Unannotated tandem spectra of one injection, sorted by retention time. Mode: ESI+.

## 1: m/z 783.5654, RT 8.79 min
781.0927	100
780.5917	85
781.5959	54
783.5733	46
365.1333	36
337.1049	24
173.1517	18
231.1918	17
115.1113	15
407.3693	14
117.0902	13
366.1470	12
291.3319	9
325.2785	9
471.2995	8
116.1198	8
207.0986	8
327.7609	8
203.1606	7
121.1045	7
411.3549	7
525.3649	7
679.4564	7
189.1156	7
355.1921	7
744.0275	7
101.0589	7
125.0586	7

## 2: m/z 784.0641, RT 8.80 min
781.5943	100
781.0956	91
780.5925	70
337.1053	51
782.0915	36
365.1376	30
784.0694	27
173.1529	20
284.2735	14
159.1363	14
772.5626	14
468.3668	13
115.1079	13
781.4891	13
366.1497	12
772.0809	12
231.1932	11
233.1748	10
782.5573	10
332.1601	9
174.1560	9
763.5994	9
117.0887	8
241.2098	8
292.2254	8
772.6116	8
193.1122	8
265.1310	8

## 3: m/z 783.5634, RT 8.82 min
781.0927	100
781.5935	70
780.5915	56
783.5687	37
173.1540	22
337.1064	21
471.3042	18
115.1093	16
233.1747	11
768.6091	11
365.1364	10
472.4003	10
772.5796	9
117.0896	9
277.2154	8
174.1607	8
773.5824	8
775.5389	8
371.2426	8
750.5881	7
466.3937	7
175.1318	6
231.2045	6
260.2384	6
283.2623	6
332.1427	6
184.0727	6
103.1078	5

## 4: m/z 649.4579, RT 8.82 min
337.1039	100
338.1074	26
649.4567	20
149.0620	7
611.4875	7
365.1284	7
647.4797	6
247.8909	5
429.3738	5
151.0700	5
233.1784	5
640.5762	5
105.0305	5
259.1725	5
406.3460	5
193.1590	4
223.1427	4
249.1728	4
157.1212	4
314.7410	4
479.3330	4
645.9620	4
646.4725	4
119.0865	4
331.2257	4
615.4515	4
135.0026	4
225.1101	4

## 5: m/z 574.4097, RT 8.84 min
337.1032	100
574.4159	58
365.1346	42
317.1717	38
261.1079	33
366.1311	23
245.1423	19
459.3771	17
279.1966	16
539.4416	14
338.1058	13
105.0303	12
209.1087	12
572.4388	12
175.1627	11
294.8917	11
420.3422	11
571.4230	11
217.1570	10
394.8295	10
275.1551	10
542.5084	10
227.1993	9
375.3115	9
566.3727	9
179.1079	9
349.1734	9
227.1275	9

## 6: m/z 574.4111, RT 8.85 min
261.1065	100
574.4140	68
317.1689	62
337.1019	50
365.1342	40
227.1975	25
319.1857	24
318.1739	16
195.1308	15
262.1063	15
365.2054	15
338.1070	14
295.2263	13
259.0914	12
279.2198	11
571.4864	10
93.0688	10
96.0868	10
202.1639	10
260.0656	10
557.3856	10
109.0971	10
187.0920	10
339.1121	10
462.1771	10
173.1477	9
270.9892	9
338.0256	9

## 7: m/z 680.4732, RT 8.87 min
365.1349	100
337.1015	54
663.4519	32
366.1358	31
664.4517	26
383.1393	21
327.0777	11
338.1067	10
439.2014	9
384.1423	8
440.2107	8
367.1408	6
495.2653	6
665.4644	5
607.3863	4
307.1007	3
251.0453	3
147.1115	3
261.1097	3
283.2613	3
497.2489	3
284.2688	3
328.0851	3
359.2159	2
676.6049	2
677.4423	2
677.5255	2
678.4715	2

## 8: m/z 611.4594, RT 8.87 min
423.3589	100
424.3627	21
295.2240	13
425.3734	12
259.2052	7
267.1544	7
365.1300	6
135.1140	6
107.0825	5
595.4393	5
278.2141	5
559.4728	5
279.2231	5
285.2155	4
277.2168	4
151.1112	4
309.2676	4
174.1450	4
560.4786	4
214.1559	4
137.1318	3
179.1787	3
202.0990	3
74.9579	3
260.2109	3
272.6971	3
275.1980	3
333.2506	3

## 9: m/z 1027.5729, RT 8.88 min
365.1349	100
366.1374	17
685.4412	13
367.1389	6
686.4307	6
495.2605	5
664.4695	4
496.2600	4
1027.5804	3
1025.7209	3
384.1353	2
665.4547	2
687.4417	2
367.3767	2
960.6578	2
439.1975	2
243.0943	2

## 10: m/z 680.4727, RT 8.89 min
365.1354	100
663.4528	87
337.1035	60
664.4539	31
383.1405	27
366.1378	26
439.2031	23
327.0782	19
495.2652	12
338.1064	12
440.2034	6
665.4623	6
384.1419	6
607.3934	6
328.0771	5
367.1425	5
608.3943	5
496.2681	4
677.4631	4
251.0453	4
677.5117	3
363.1709	3
117.0891	3
307.1046	3
233.1731	3
339.1080	2
497.2731	2
173.1536	2

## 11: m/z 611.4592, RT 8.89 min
423.3627	100
609.4438	31
424.3617	30
185.1313	19
608.9417	18
267.1548	17
272.1935	17
295.2241	16
330.2364	14
609.9523	13
296.2310	12
301.2147	12
609.4908	11
214.1599	11
243.1765	11
289.2362	10
377.1852	10
293.1795	9
173.1551	9
309.2782	9
337.1059	8
123.1147	8
559.4635	8
577.2991	8
575.4376	8
301.7290	7
311.1886	7
365.1377	7

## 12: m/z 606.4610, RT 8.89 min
606.4684	100
365.1350	74
597.9536	41
366.1362	39
423.3624	16
261.1098	14
267.1556	12
600.4345	10
115.1093	9
598.4538	9
262.1123	9
269.7132	8
599.4568	8
117.0894	8
604.4215	8
265.1418	7
600.9182	7
367.1420	7
337.1035	7
233.1671	6
387.3092	6
598.9559	6
255.2315	6
604.5250	6
255.1617	6
97.1012	5
211.1467	5
214.1514	5

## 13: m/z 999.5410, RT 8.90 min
337.1043	100
338.1050	19
685.4324	18
686.4359	9
496.2671	5
495.2605	4
339.1046	3
999.5493	3
664.4633	3
997.6541	3
337.1922	2
365.1384	2
687.4424	2
996.7063	2

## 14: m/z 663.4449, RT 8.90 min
327.0783	100
383.1400	69
439.2013	55
607.3909	49
661.4622	25
384.1416	23
661.5302	23
608.3918	23
609.4015	20
365.1363	18
328.0820	18
307.1122	17
551.3360	15
621.3818	14
251.0440	14
175.1420	12
440.2060	11
419.2513	11
307.1649	10
319.2328	10
173.1455	10
105.0346	9
167.1422	9
206.0842	9
243.1743	9
347.2153	9
447.8275	9
563.9965	9

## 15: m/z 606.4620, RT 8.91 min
606.4674	100
365.1334	29
597.9579	24
598.4556	17
366.1377	16
267.1545	14
261.1059	8
600.9287	8
298.7395	7
262.1134	5
231.1968	5
115.1115	5
600.4253	5
269.7152	5
173.1516	4
279.1955	4
117.0904	4
603.4284	4
299.2305	4
175.1342	4
265.1415	4
598.9626	4
371.2326	3
601.4398	3
367.1327	3
233.1723	3
590.4090	3
293.1722	3

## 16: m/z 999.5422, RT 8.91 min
337.1041	100
338.1066	26
685.4372	10
686.4393	8
339.1092	5
664.4620	3
440.2065	3
997.7362	3
663.4510	2
996.7604	2

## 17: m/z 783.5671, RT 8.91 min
781.0919	100
780.5907	79
783.5739	53
781.5953	52
365.1319	31
115.1117	16
173.1523	14
117.0892	12
337.1010	8
781.4863	8
311.2131	8
231.1967	7
157.1198	7
175.1346	7
116.1127	7
261.1029	6
485.3360	6
214.1541	5
99.0840	5
541.3964	5
366.1358	4
471.3447	4
779.5728	4
291.2236	4
777.1768	4
125.0564	4
137.1315	4
269.7346	4

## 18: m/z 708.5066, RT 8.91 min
365.1350	100
366.1385	20
708.5090	19
663.4501	17
439.2012	11
495.2631	11
327.0767	10
383.1385	9
664.4507	9
251.0479	6
307.1121	6
496.2619	4
706.6153	3
367.1375	3
607.3918	3
706.4777	3
209.0775	3
111.0434	2
201.0465	2
693.4898	2
129.0498	2
175.1026	2
440.2141	2
672.4579	2
477.3476	2
534.4176	2
320.7407	2
429.4285	2

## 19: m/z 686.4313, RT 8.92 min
384.1474	100
666.4598	98
665.4586	78
683.5234	78
403.2420	67
683.4828	65
141.1132	50
233.0803	50
441.2047	50
380.2596	48
247.2026	46
356.2459	44
404.2606	44
405.3366	44
683.0113	44
185.1072	43
206.1442	43
213.1593	43
295.2544	43
308.1099	43
365.1455	43
367.1545	43
385.1573	43
211.1063	41
215.1669	41
243.1681	41
262.1963	41
417.2225	41

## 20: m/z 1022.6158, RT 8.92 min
365.1360	100
663.4539	29
495.2642	23
664.4534	12
439.2036	11
551.3266	9
366.1381	8
552.3264	7
685.4308	6
496.2658	6
686.4366	5
665.4659	4
163.0729	4
383.1394	4
343.1570	3
497.2749	3
344.1590	3
681.4810	3
440.2019	2
384.1442	2
680.4905	2
613.4331	2
105.0325	2
677.4905	2
251.0509	2
1019.7991	2

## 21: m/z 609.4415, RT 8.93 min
606.4658	100
609.4485	78
606.9672	76
607.4703	47
173.1523	23
598.4542	22
597.9542	20
115.1096	16
267.1543	12
233.1718	11
577.4790	11
295.2228	10
600.4269	10
214.1574	9
365.1317	8
231.1937	8
598.9581	8
301.2136	7
116.1132	6
241.1937	6
599.4882	6
356.7784	6
605.9630	6
578.4821	6
269.1565	5
269.7194	5
599.4539	5
117.0901	5

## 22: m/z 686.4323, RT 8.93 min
686.4410	100
665.4582	23
267.1613	14
441.2076	12
385.1479	10
652.4978	10
252.0553	10
251.1250	9
439.1975	9
173.1545	9
204.1874	9
297.8730	9
439.2767	9
227.1246	8
328.0809	8
95.0859	8
117.0911	8
291.2127	8
323.2589	8
330.0862	8
339.1636	8
367.2045	8
609.3947	8
666.4697	8
119.0841	8
245.1434	8
272.1919	8
159.1209	7

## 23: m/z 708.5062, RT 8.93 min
365.1353	100
663.4501	37
708.5079	33
439.2002	29
366.1384	27
495.2652	15
383.1384	13
664.4514	13
327.0768	11
367.1460	9
440.2066	9
496.2723	8
665.4601	6
384.1475	5
328.0807	4
368.1447	4
251.0431	3
607.3995	3
364.0781	3
151.1161	3
178.1222	3
337.0944	3
135.0023	2
173.1583	2
395.0588	2
123.1140	2
175.1154	2
307.1107	2

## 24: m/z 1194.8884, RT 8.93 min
1194.8960	100
535.3884	24
531.3953	19
533.3764	13
307.2548	12
1191.8163	12
275.1637	11
530.4088	11
1190.8708	10
125.1318	10
578.3687	10
619.4594	10
147.1201	9
173.1687	9
685.4256	9
275.2344	9
282.2479	9
309.2796	9
702.3914	9
483.3843	9
534.3845	9
566.4771	9
289.2314	8
425.3709	8
551.3334	8
645.4854	8
797.5430	8
99.0443	8

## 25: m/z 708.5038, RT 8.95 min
365.1359	100
663.4521	30
439.2010	26
366.1373	24
708.5099	21
383.1383	21
664.4589	15
495.2664	15
327.0787	11
367.1367	8
384.1412	8
496.2670	7
251.0451	6
307.1042	6
440.2101	6
441.2139	5
607.3849	5
608.3840	4
328.0756	4
665.4555	4
705.4749	4
499.3647	3
666.4491	3
385.1385	3
187.1523	3
598.8347	3
227.1280	3
365.1864	3

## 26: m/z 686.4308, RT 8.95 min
686.4376	100
665.4644	20
666.4723	16
331.2544	11
605.4383	10
385.1518	10
183.1189	10
185.1152	9
303.1812	9
420.2044	9
227.1789	9
666.3519	9
235.1710	9
327.7754	9
403.2577	9
681.4886	9
93.0670	8
134.1239	8
611.5461	8
261.1088	8
293.2047	8
409.3853	8
295.1791	7
423.8230	7
427.3585	7
615.4611	7
159.1136	7
179.1083	7

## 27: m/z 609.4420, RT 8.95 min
609.4475	100
606.4670	85
606.9696	67
607.4705	46
267.1549	34
598.4586	26
597.9541	23
231.1930	20
115.1116	16
600.4379	16
600.9384	15
173.1522	14
598.9548	13
365.1270	11
269.7190	10
214.1512	10
117.0907	9
601.4319	8
265.1334	8
174.1575	7
233.1771	7
330.2406	6
212.1735	6
429.2718	6
577.4788	6
97.0972	6
181.9934	6
213.1767	6

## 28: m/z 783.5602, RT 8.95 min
781.0933	100
780.5910	93
781.5934	67
783.5695	60
173.1512	26
365.1353	23
117.0901	20
175.1297	13
115.1103	11
233.1762	11
269.7214	9
101.0979	8
781.5187	8
174.1508	7
366.1369	7
116.1119	7
772.0937	7
163.1082	7
231.1927	6
284.2627	6
445.3042	6
260.2297	6
772.5925	6
327.7525	6
487.3199	6
775.0471	6
255.1591	5
779.5173	5

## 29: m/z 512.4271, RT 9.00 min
211.0477	100
193.0431	22
175.0386	14
212.0490	13
194.0491	12
129.0041	10
133.0475	9
113.0118	8
510.1987	7
177.0172	6
147.0564	6
99.0010	5
221.0483	5
469.1750	5
93.0280	5
232.9809	5
105.0277	5
495.2385	5
115.0095	4
195.0527	4
311.1275	4
361.2045	4
475.2162	4
109.0206	4
153.0547	4
122.0265	4
237.0899	4
475.9662	4

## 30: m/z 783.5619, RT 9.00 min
780.7834	100
780.2776	93
781.2855	61
781.7800	36
364.9904	24
173.0825	16
231.1029	14
473.1683	14
336.9682	14
117.0431	11
115.0650	11
261.0097	8
175.0599	8
291.0984	8
424.1491	8
772.2659	8
366.9886	7
319.0983	6
308.1148	6
325.1367	6
365.9868	6
289.1198	6
781.1449	6
473.3591	6
115.0306	5
231.1259	5
718.2301	5
107.0434	5

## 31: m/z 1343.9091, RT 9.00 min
663.1888	100
607.1522	66
685.1629	59
551.1050	46
680.2089	45
664.1904	42
608.1481	37
495.0686	34
552.1070	32
686.1651	28
665.1915	18
496.0652	16
609.1564	12
681.2061	11
682.2073	10
1342.4011	8
666.1960	8
685.3239	7
851.3488	7
553.1064	7
679.2083	7
678.2637	7
687.1949	7
703.1581	6
758.2586	6
1325.3816	6
239.0620	6
383.1561	6

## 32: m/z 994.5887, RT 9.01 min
336.9689	100
495.0671	23
663.1875	15
685.1606	12
496.0700	11
551.1053	11
439.0278	10
337.9729	9
664.1917	8
686.1588	8
333.0630	4
992.3471	4
382.9908	4
326.9398	3
335.0608	3
443.0220	3
497.0675	3
309.1481	3
990.2961	3
97.0370	3
440.0284	3
627.0803	3
322.8660	2
545.1793	2
629.1926	2
147.0568	2
149.0753	2
299.1489	2

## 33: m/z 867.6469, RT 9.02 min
255.0245	100
173.0133	74
116.9967	42
865.9570	39
865.0023	38
115.0197	37
336.8332	37
231.0068	33
430.9312	26
866.0262	26
232.9854	23
309.0274	23
708.0718	22
365.8477	22
325.0122	21
524.9803	20
321.0251	20
522.9288	20
863.0009	20
864.0025	20
172.9809	18
364.8420	18
111.0320	17
208.9649	17
232.0070	17
750.9347	17
263.0326	16
538.9568	16

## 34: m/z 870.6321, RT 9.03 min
867.9669	100
866.9622	92
867.4641	73
868.4630	30
868.9423	27
173.0147	21
226.9447	14
708.0809	13
866.7793	13
255.0282	12
691.0739	12
289.0008	12
684.9097	11
336.8347	11
866.0553	10
173.9984	10
364.8425	10
107.8760	9
690.0810	9
115.0210	9
254.9702	9
560.9677	9
99.0008	9
126.9705	9
141.0004	9
220.9508	9
294.9943	9
300.0573	9

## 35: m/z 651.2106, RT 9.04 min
336.8325	100
337.8331	28
648.9759	12
364.8394	6
308.9185	6
336.8979	6
647.9733	5
646.9559	5
138.9716	5
295.9505	4
110.9901	4
115.0186	4
107.0004	4
238.9708	4
254.8653	4
482.9718	4
142.9633	3
260.8926	3
306.8978	3
335.0038	3
409.0442	3
449.9653	3
599.9411	3
325.0074	3
334.9456	3
95.0060	3
156.9754	3
166.9750	3

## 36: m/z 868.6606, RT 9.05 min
866.9615	100
255.0255	48
116.9959	15
173.0128	12
864.9039	10
865.0170	10
865.8394	10
573.0294	9
174.9921	8
864.9695	8
708.0829	8
364.8367	8
691.0928	7
863.9241	7
865.9512	7
309.0304	7
716.9383	7
864.0228	7
529.0413	7
690.0781	7
864.0001	7
231.0101	6
263.9844	6
784.4217	6
784.9171	6
114.9846	6
115.0190	6
386.9560	6

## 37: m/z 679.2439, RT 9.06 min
364.9890	100
336.9696	50
663.1910	34
365.9921	22
382.9876	21
439.0259	17
664.1867	12
326.9481	10
337.9729	10
495.0641	6
283.1521	5
677.3358	4
366.9963	4
665.1979	4
637.2172	3
284.1533	3
440.0299	3
233.0717	2
260.9996	2
676.3334	2
107.0490	2
250.9453	2
338.9762	2
383.9941	2
676.2466	2
306.9854	2
335.0450	2
496.0712	2

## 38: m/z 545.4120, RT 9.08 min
336.9647	100
261.0373	65
111.0365	44
109.0203	33
543.1767	28
205.0724	27
176.9149	25
262.0105	24
304.8407	22
320.0995	22
135.0292	21
141.0554	21
160.9278	21
205.9929	21
252.8956	21
329.1170	21
348.1431	21
232.9844	20
267.0473	20
275.0814	20
307.0347	18
542.1552	14

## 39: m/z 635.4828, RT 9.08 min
283.1461	100
626.7225	96
627.2293	93
632.3347	84
633.3340	70
633.1920	58
175.0612	57
115.0664	50
628.2314	50
291.0333	46
629.1959	43
231.0992	42
321.0545	42
627.7239	41
173.0831	40
251.0214	40
325.0653	40
633.7407	37
284.1496	34
336.9737	34
310.1527	30
233.0796	29
241.1003	29
328.1183	29
366.1302	29
161.0186	28
293.0535	28
364.9822	28

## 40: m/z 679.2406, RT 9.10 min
364.8414	100
336.8338	62
365.8453	29
283.0333	15
337.8373	13
662.9202	13
284.0336	10
382.8312	7
676.0663	7
366.8474	7
663.9257	7
677.0675	6
383.8338	5
438.8517	4
260.8988	4
439.8504	4
309.0358	4
676.9595	4
250.8435	3
173.0172	3
326.8123	3
664.9190	3
675.9594	3
266.9536	3
381.3158	3
394.4824	3
230.9272	3
606.9104	3

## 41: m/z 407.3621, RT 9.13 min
203.0139	100
364.8417	49
109.0141	21
146.9992	15
217.0176	14
104.9843	14
269.0049	12
238.9905	11
250.8394	11
251.8570	11
130.9794	10
194.9650	10
204.0154	10
365.8483	10
134.8921	10
363.0223	10
121.0070	10
215.0120	10
257.0197	9
313.0385	9
118.9881	9
137.0217	9
178.9474	9
297.0319	9
331.9299	9
391.0135	9
105.0115	8
161.0049	8

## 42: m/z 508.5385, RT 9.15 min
256.0607	100
364.8448	94
102.0111	78
341.0693	78
336.8398	75
206.8300	67
326.9343	67
464.9916	67
99.9939	64
226.0359	64
174.8967	61
226.9911	61
505.0327	61
220.9773	58
342.7891	58
469.9238	58
449.4344	56
473.1042	56
285.0476	53
330.7254	53
383.0450	53
464.0316	53
465.0425	53
365.8449	50
449.9921	50
266.9378	44
506.9810	44
284.0620	42

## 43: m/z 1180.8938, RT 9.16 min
309.0313	100
310.0317	22
1177.9492	12
364.8364	11
311.0451	10
765.1111	7
1178.9259	7
532.9294	6
1175.8419	6
207.0358	6
264.9994	6
276.8798	6
309.0814	6
355.0240	6
817.7305	5
1176.8877	5
197.9025	5
442.8106	5
109.0100	5
247.0422	5
227.9503	5
295.0351	5
343.7244	5
642.9978	5
662.9449	5
992.7576	5
1108.1327	5
232.9238	4

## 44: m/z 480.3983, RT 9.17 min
178.9609	100
160.9664	34
110.9550	34
179.9637	23
141.0001	18
108.9787	16
134.9728	14
238.9565	13
107.0003	10
478.6920	10
92.9963	9
112.9562	9
96.9861	8
112.9752	8
130.9444	8
132.9925	8
225.9351	8
226.8681	8
291.0815	8
162.9445	8
204.9363	8
336.8466	8
365.8425	8
478.8398	7
127.9552	6
436.0209	6
260.9031	6
435.0180	6

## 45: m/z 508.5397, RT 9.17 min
507.0037	100
364.8430	95
240.9082	78
192.9654	70
266.9463	70
148.9751	68
237.0250	68
256.0642	68
238.0603	65
396.0983	65
107.8840	59
128.0339	57
146.9975	57
161.0021	57
206.9355	57
90.9797	54
106.9571	54
172.9361	51
218.9609	51
227.0537	51
257.0591	51
267.9447	51
268.8857	51
365.8404	51
424.1052	51
504.9788	51
490.0357	49
284.0648	46

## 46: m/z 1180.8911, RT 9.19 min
309.0296	100
310.0313	36
364.8409	6
335.0246	5
123.0174	4
135.0063	4
336.8259	4
247.0391	3
309.1292	3
134.8940	3
1176.7493	3
1177.9438	3
655.8694	3
836.9570	3
161.9740	3
199.0189	3
258.9641	3
530.0869	3
107.9994	3
110.9918	3
291.0335	3
554.3060	3
109.0117	3
265.8889	3
353.0273	3
478.8343	3
1150.3068	3
1158.3552	3

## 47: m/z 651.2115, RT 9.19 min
336.8324	100
337.8338	17
360.9450	7
184.9637	5
364.8418	5
378.9408	5
140.9974	5
323.0315	5
648.4106	5
649.0220	5
631.0172	4
370.9335	4
648.9551	4
606.9251	4
379.9416	4
338.8303	4
361.9437	4
648.8696	4
618.9796	3
261.9886	3
414.0150	3
118.9903	3
283.9873	3
396.9798	3
176.9845	3
260.9046	3
300.9729	3
244.9498	2

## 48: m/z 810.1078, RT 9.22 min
283.0349	100
808.0348	60
364.8474	32
173.0117	25
806.9202	16
231.0061	14
365.8429	14
772.9460	14
284.0369	13
116.9971	13
309.0293	9
806.9686	9
807.9202	9
806.6813	8
332.9692	8
122.9448	8
174.9903	8
245.0341	8
272.9644	8
771.8358	8
807.9348	8
190.8728	7
373.9620	7
115.0197	7
132.8766	7
338.9540	7
669.9823	7
789.9344	7

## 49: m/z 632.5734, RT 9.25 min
283.0348	100
284.0350	23
628.9650	21
336.8224	16
630.9492	15
222.9129	12
364.8409	12
303.0310	11
306.9703	11
174.8935	11
178.9644	11
297.9291	11
377.0388	11
98.9629	10
173.0169	10
116.9940	10
121.0023	10
200.9638	10
272.9872	10
597.0247	10
146.9202	9
292.8909	9
469.9611	9
576.9832	9
594.9929	9
160.9942	9
288.9010	9
367.0342	9

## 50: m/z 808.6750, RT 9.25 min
283.0340	100
284.0349	38
805.0320	27
173.0154	23
804.9193	18
285.0348	15
336.8376	15
807.0417	14
806.9604	13
364.8414	13
116.9955	13
806.0572	13
806.9099	13
309.0259	12
805.9614	12
115.0185	12
365.8445	11
804.0179	11
805.9087	11
803.9134	9
570.9318	8
792.9755	8
251.0244	8
535.0383	8
317.8946	8
176.9654	8
185.9706	8
194.9664	8

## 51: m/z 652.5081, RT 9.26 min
336.8321	100
337.8348	25
378.9430	19
360.9447	16
121.0044	6
338.8325	6
296.9315	5
361.9484	5
364.8343	5
411.0270	5
379.9445	4
342.9475	4
173.0140	4
260.8943	4
140.9955	4
650.9975	4
283.0400	3
132.9895	3
96.9866	3
116.9981	3
306.8978	3
307.0170	3
412.0293	3
152.9672	3
115.0203	3
308.9017	2
320.9751	2
126.9766	2

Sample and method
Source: Homo sapiens
Mass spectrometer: maXis
This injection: material: skin swab
Project: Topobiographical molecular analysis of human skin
